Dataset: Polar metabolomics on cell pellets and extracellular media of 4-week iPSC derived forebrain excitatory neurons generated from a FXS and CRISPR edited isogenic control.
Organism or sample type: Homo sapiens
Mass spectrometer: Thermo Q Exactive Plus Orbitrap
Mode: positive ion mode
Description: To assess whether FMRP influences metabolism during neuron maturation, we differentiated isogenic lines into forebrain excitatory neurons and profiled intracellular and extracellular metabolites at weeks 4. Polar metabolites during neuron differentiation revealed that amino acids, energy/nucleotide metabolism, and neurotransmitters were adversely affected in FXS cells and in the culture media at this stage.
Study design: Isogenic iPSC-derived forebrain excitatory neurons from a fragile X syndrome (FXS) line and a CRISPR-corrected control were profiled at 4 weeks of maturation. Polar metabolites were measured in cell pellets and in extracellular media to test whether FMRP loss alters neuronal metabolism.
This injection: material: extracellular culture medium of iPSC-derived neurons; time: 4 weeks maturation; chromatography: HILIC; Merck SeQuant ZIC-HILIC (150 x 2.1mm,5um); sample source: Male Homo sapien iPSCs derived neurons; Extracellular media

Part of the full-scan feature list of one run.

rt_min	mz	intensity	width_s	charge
8.72	165.077	7.1e4	69	-
8.72	155.107	5.8e4	73	-
8.72	218.103	5.4e4	26	-
8.75	176.103	4.3e5	12	-
8.75	182.022	1.2e5	10	-
8.75	246.156	1.2e5	19	-
8.75	209.038	1.0e5	16	-
8.75	138.058	7.0e4	7	-
8.77	228.037	1.0e5	16	-
8.77	220.067	5.0e4	6	-
8.77	168.102	4.1e4	14	-
8.79	189.994	9.5e4	10	-
8.79	239.014	5.7e4	12	-
8.79	143.118	4.3e4	19	-
8.79	200.067	4.3e4	13	-
8.82	124.041	1.9e5	14	-
8.82	180.045	1.3e5	40	-
8.82	141.051	8.7e4	66	-
8.82	355.074	7.5e4	20	-
8.82	110.097	4.3e4	9	-
8.84	87.092	7.1e5	126	-
8.84	400.244	5.5e4	16	-
8.84	221.075	5.1e4	29	-
8.84	223.169	4.3e4	23	-
8.84	201.044	4.2e4	14	-
8.84	150.091	3.9e4	9	-
8.87	164.029	1.1e5	27	-
8.87	291.640	6.3e4	17	-
8.87	186.149	4.9e4	29	-
8.87	234.918	4.8e4	19	-
8.87	154.061	4.7e4	23	-
8.87	280.162	3.6e4	14	-
8.89	119.086	8.4e4	29	-
8.89	240.033	8.2e4	22	-
8.89	186.961	7.0e4	35	-
8.89	71.069	5.5e4	13	-
8.89	160.181	4.8e4	27	-
8.89	173.092	4.1e4	22	-
8.89	135.067	3.7e4	12	-
8.89	178.108	3.3e4	9	-
